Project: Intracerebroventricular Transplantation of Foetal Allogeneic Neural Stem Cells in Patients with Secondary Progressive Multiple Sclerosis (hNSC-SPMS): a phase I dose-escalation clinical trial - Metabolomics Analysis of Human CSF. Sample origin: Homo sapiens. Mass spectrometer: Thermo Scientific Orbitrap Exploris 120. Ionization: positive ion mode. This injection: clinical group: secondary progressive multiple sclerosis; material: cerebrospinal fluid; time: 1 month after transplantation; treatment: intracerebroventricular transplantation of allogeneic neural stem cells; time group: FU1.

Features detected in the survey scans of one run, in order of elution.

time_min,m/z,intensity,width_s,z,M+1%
3.19,693.117,4.1e4,3,1,60
3.19,244.191,3.7e4,1,-,-
3.19,472.902,2.8e5,11,-,-
3.19,781.188,2.2e5,4,1,73
3.19,838.839,1.6e5,6,1,17
3.19,776.233,5.8e4,5,-,-
3.19,567.892,5.5e4,12,-,-
3.20,85.076,4.2e5,2,-,-
3.20,571.168,3.9e5,2,1,43
3.20,128.118,1.6e5,2,-,-
3.20,126.103,9.5e4,2,-,-
3.20,111.092,7.7e4,2,-,-
3.20,110.071,7.0e4,2,-,-
3.20,97.076,5.7e4,2,-,-
3.20,112.087,5.4e4,2,-,-
3.20,153.113,4.8e4,2,-,-
3.20,628.120,4.0e4,5,-,-
3.20,326.877,4.0e4,12,-,-
3.20,581.439,3.8e4,2,1,34
3.20,566.889,4.9e5,12,-,-
3.20,649.146,8.4e4,2,1,57
3.20,624.848,5.7e4,11,-,-
3.20,764.160,5.4e4,2,1,76
3.20,760.822,4.1e4,6,-,-
3.21,556.860,8.8e4,11,-,-
3.21,769.115,4.9e4,2,-,-
3.22,110.020,4.3e5,6,-,-
3.22,918.154,1.0e5,4,1,83
3.22,880.827,3.9e4,5,-,-
3.22,635.073,2.0e5,2,1,49
3.22,912.198,1.3e5,4,1,80
3.22,783.167,8.3e4,2,1,78
3.22,597.117,7.1e4,2,-,-
3.24,521.204,1.9e5,1,1,39
3.24,845.113,1.0e5,2,1,73
3.24,841.158,5.3e4,1,1,71
3.24,840.158,5.0e4,2,-,-
3.24,537.413,4.6e4,2,1,28
3.24,917.153,1.1e5,4,-,-
3.25,859.165,2.3e5,2,1,69
3.25,799.163,1.2e5,3,1,68
3.25,709.148,7.2e4,3,1,60
3.25,579.106,5.7e4,3,1,54
3.25,140.068,2.0e5,2,-,-
3.25,248.148,6.2e4,2,2,26
3.26,479.371,9.8e4,2,1,27
3.26,381.297,5.9e4,2,1,27
3.26,935.163,5.3e4,2,1,90
3.26,630.175,5.4e5,2,1,54
3.26,703.117,3.4e5,2,1,52
3.26,657.113,1.9e5,2,1,43
3.26,639.101,1.8e5,2,1,51
3.26,163.098,1.2e5,3,-,-
3.26,153.113,5.8e4,4,-,-
3.26,267.268,5.4e4,2,-,-
3.26,107.061,4.7e4,3,-,-
3.26,861.074,4.2e4,2,1,71
3.26,853.053,3.9e4,2,1,87
3.27,785.066,1.1e5,2,1,71
3.27,725.099,1.0e5,2,1,63
3.27,179.093,5.3e4,2,-,-
3.27,567.062,4.8e4,2,-,-
3.27,763.084,4.1e5,2,1,61
3.27,655.104,1.1e5,2,1,56
3.27,717.079,9.2e4,2,1,52
3.27,778.212,7.4e4,2,1,74
3.28,113.071,5.1e5,2,-,-
3.28,99.055,4.8e5,3,-,-
3.28,124.087,4.6e5,1,-,-
3.28,783.167,3.5e5,2,1,74
3.28,83.060,3.4e5,2,-,-
3.28,87.092,1.2e5,2,-,-
3.28,95.061,6.6e4,2,-,-
3.28,663.140,1.6e5,1,1,40
3.28,715.154,1.2e5,2,1,61
3.29,664.286,3.7e5,2,1,51
3.29,472.902,2.1e5,3,-,-
3.29,165.113,4.5e4,7,-,-
3.29,556.860,5.7e4,2,-,-
3.29,841.157,3.8e4,1,-,-
3.29,845.113,1.3e5,1,-,-
3.29,847.113,8.4e4,1,1,57
3.30,619.116,2.1e5,4,-,-
3.31,618.122,6.4e5,3,-,-
3.31,603.105,2.2e5,1,-,-
3.31,693.107,1.7e5,2,-,-
3.31,308.026,4.0e5,3,-,-
3.31,322.078,3.0e5,1,-,-
3.31,373.081,2.9e5,2,-,-
3.31,659.128,2.5e5,3,-,-
3.31,73.047,2.2e5,2,-,-
3.31,158.413,2.0e5,2,-,-
3.31,596.138,1.7e5,4,-,-
3.32,429.089,2.8e5,3,1,43
3.32,149.045,2.3e5,2,-,-
3.32,243.071,1.9e5,2,-,-
3.32,449.114,1.5e5,2,-,-
3.32,249.058,1.4e5,3,-,-
3.32,250.056,1.4e5,2,-,-
3.32,264.090,4.6e5,2,-,-
3.32,167.055,2.9e5,2,-,-
3.32,375.095,2.4e5,2,-,-
3.32,190.071,2.3e5,2,-,-
3.32,298.082,1.9e5,2,-,-
3.32,597.136,1.6e5,3,-,-
3.32,242.074,1.6e5,3,-,-
3.33,281.052,4.4e5,1,-,-
3.33,299.062,4.2e5,2,-,-
3.33,691.110,3.0e5,2,-,-
3.33,207.032,1.9e5,2,-,-
3.33,359.028,1.5e5,3,-,-
3.33,616.141,2.2e5,3,-,-
3.34,79.029,1.3e5,3,-,-
3.34,114.074,3.3e5,2,-,-
3.34,447.100,1.7e5,1,-,-
3.34,919.153,1.1e5,2,-,-
3.35,595.138,2.4e5,3,-,-
3.35,912.197,2.1e5,2,1,79
3.35,627.119,1.6e5,1,-,-
3.35,537.150,1.6e5,1,-,-
3.35,520.139,1.4e5,2,-,-
3.35,647.166,6.2e4,2,-,-
3.35,80.050,6.6e5,2,-,-
3.35,775.157,4.1e5,1,1,37
3.35,723.164,1.1e5,2,-,-
3.35,855.207,8.6e4,2,-,-
3.35,503.108,7.7e4,2,-,-
3.35,743.175,6.8e4,1,1,54
3.35,383.204,5.0e4,2,-,-
3.35,490.870,4.3e4,1,-,-
3.35,229.141,4.2e4,1,-,-
3.35,539.148,3.7e4,2,-,-
3.36,702.214,6.1e5,2,1,50
3.36,74.096,4.9e5,5,-,-
3.36,667.177,2.3e5,3,1,64
3.36,693.118,2.1e5,2,-,-
3.36,247.167,2.0e5,2,-,-
3.36,562.128,1.9e5,21,-,-
3.36,917.153,1.8e5,2,-,-
3.36,121.966,7.7e4,1,-,-
3.36,920.152,7.4e4,2,-,-
3.36,141.102,5.0e4,1,-,-
3.36,694.118,1.5e5,2,1,54
3.36,719.206,1.3e5,2,-,-
3.36,745.154,1.1e5,1,1,76
3.36,808.222,9.8e4,1,1,54
3.36,853.134,8.9e4,1,1,73
3.36,859.130,6.8e4,2,1,81
3.36,688.162,5.9e4,1,1,62
3.36,670.175,4.6e4,1,-,-
3.38,140.068,1.8e5,3,1,12
3.38,83.061,1.6e5,1,-,-
3.38,124.087,1.5e5,1,-,-
3.38,386.275,8.9e4,2,2,53
3.38,449.285,8.8e4,2,1,28
3.38,826.501,5.2e4,2,1,52
3.38,341.305,5.7e5,2,1,24
3.38,739.606,2.1e5,2,1,50
3.39,267.268,4.9e4,2,-,-
3.39,565.429,4.2e4,2,2,87
3.39,755.063,3.9e4,2,1,55
3.40,859.165,1.4e5,1,1,67
3.40,248.148,8.6e4,3,-,-
3.40,845.113,3.7e5,1,1,73
3.40,797.379,1.6e5,4,1,69
3.40,799.163,4.7e4,2,-,-
3.41,619.099,5.6e5,2,1,48
3.41,124.087,4.4e5,1,-,-
3.41,113.071,4.0e5,1,-,-
3.41,83.060,3.6e5,1,-,-
3.41,614.143,2.0e5,2,1,51
3.41,805.149,1.9e5,1,1,60
3.41,691.138,1.6e5,3,-,-
3.41,806.244,1.4e5,1,1,71
3.41,163.098,9.3e4,2,-,-
3.41,101.071,8.6e4,2,-,-
3.41,655.133,7.4e4,4,1,53
3.41,373.081,5.9e4,1,-,-
3.41,804.227,5.3e4,1,1,62
3.41,357.067,4.9e4,2,-,-
3.41,775.157,4.0e4,5,-,-
3.41,579.106,3.8e4,1,1,52
3.41,554.176,4.8e5,14,1,41
3.41,840.158,1.2e5,1,1,65
3.41,799.141,1.0e5,1,1,62
3.41,701.138,8.6e4,4,1,47
3.41,658.224,6.7e4,4,-,-
3.41,843.134,4.1e4,2,-,-
3.41,243.942,4.0e4,4,-,-
3.42,686.183,2.2e5,3,1,52
3.42,770.135,7.1e4,3,-,-
3.42,422.882,4.8e4,4,-,-
3.42,582.208,4.0e4,6,-,-
3.42,768.137,2.2e5,3,-,-
3.42,692.139,1.0e5,3,1,56
3.43,561.128,5.6e5,22,-,-
3.43,649.125,1.8e5,3,1,47
3.43,182.985,9.0e4,22,-,-
3.43,557.173,4.8e4,12,-,-
3.43,725.143,3.8e4,4,-,-
